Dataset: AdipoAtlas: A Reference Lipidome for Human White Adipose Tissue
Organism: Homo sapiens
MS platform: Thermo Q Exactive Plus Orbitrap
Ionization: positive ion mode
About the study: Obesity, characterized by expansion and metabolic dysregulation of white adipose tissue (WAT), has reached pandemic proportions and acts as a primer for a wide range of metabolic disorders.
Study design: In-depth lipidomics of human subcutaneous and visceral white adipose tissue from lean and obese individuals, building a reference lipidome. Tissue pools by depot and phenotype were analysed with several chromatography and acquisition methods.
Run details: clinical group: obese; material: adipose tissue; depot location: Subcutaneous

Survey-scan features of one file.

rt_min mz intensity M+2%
1.98 121.966 6.3e5 -
1.98 240.051 6.3e5 10
2.01 255.156 1.5e6 -
2.01 125.986 1.5e6 -
2.04 354.311 6.9e5 -
2.04 233.175 3.8e6 -
2.06 322.259 2.7e6 -
2.06 299.183 1.1e6 -
2.06 384.772 1.0e6 -
2.08 119.086 8.7e5 -
2.09 249.185 6.9e5 -
2.09 249.206 6.5e5 -
2.10 329.005 4.1e6 34
2.10 251.000 6.5e5 60
2.11 214.084 6.9e5 -
2.12 327.008 4.1e6 -
2.12 119.086 1.6e6 -
2.16 343.295 1.3e6 -
2.17 365.277 5.3e5 -
2.20 118.065 2.2e6 -
2.20 339.154 6.7e5 -
2.20 135.080 6.3e5 -
2.22 311.185 7.7e5 -
2.22 286.201 5.4e5 -
2.26 119.086 5.1e6 -
2.27 274.274 1.7e6 -
2.28 214.084 6.6e5 -
2.29 125.986 1.4e6 -
2.29 118.065 2.1e6 -
2.31 172.170 8.0e5 -
2.34 149.060 1.1e6 -
2.35 146.980 4.0e6 -
2.35 103.956 1.1e6 -
2.39 118.065 2.1e6 -
2.39 103.956 1.1e6 -
2.41 102.092 2.1e6 -
2.42 146.980 3.8e6 -
2.42 437.193 3.1e6 -
2.42 453.167 1.9e6 7
2.42 135.080 1.8e6 -
2.42 199.189 1.5e6 -
2.42 107.086 5.3e5 -
2.44 216.085 5.0e6 -
2.44 281.138 2.4e6 -
2.45 149.060 1.7e6 -
2.45 438.196 8.7e5 -
2.45 120.089 8.2e5 -
2.47 102.092 2.5e6 -
2.48 214.084 7.8e5 -
2.49 256.227 9.3e5 -
2.52 216.085 4.8e6 -
2.52 149.060 2.2e6 -
2.52 225.091 5.8e5 -
2.53 118.065 2.1e6 -
2.53 315.122 1.3e6 -
2.53 214.084 8.0e5 -
2.54 332.149 9.8e5 -
2.54 337.104 5.3e5 -
2.55 214.095 8.7e5 -
2.57 312.159 2.0e6 -
2.58 245.111 1.6e6 -
2.59 297.290 7.1e5 -
2.68 219.174 7.9e5 -
2.70 214.084 7.3e5 -
2.70 237.185 5.3e5 -
2.72 209.190 1.2e6 -
2.73 153.127 7.1e5 -
2.74 100.076 5.0e6 -
2.74 358.201 1.8e6 -
2.75 191.179 1.2e6 -
2.75 135.117 7.5e5 -
2.75 214.084 6.9e5 -
2.77 387.253 1.9e6 4
2.81 214.085 6.4e5 -
2.82 125.986 1.5e6 -
2.86 214.084 7.6e5 -
2.87 199.189 1.4e6 -
2.87 311.126 7.5e5 -
2.89 332.279 5.6e5 -
2.93 100.076 5.2e6 -
2.93 456.295 5.9e5 -
2.93 376.306 6.2e5 -
2.95 214.084 8.2e5 -
2.95 461.251 6.4e5 -
2.98 100.076 5.1e6 -
3.01 325.201 1.3e6 -
3.07 214.084 8.0e5 -
3.11 100.076 5.3e6 -
3.12 221.117 1.4e6 -
3.14 100.076 5.6e6 -
3.18 327.078 1.3e6 -
3.20 214.084 8.4e5 -
3.24 214.084 6.4e5 -
3.25 266.150 1.1e6 -
3.27 288.253 1.2e6 -
3.27 219.174 6.9e5 -
3.27 310.235 6.7e5 -
3.29 216.085 5.1e6 -
3.33 216.085 5.1e6 -
3.33 214.084 7.5e5 -
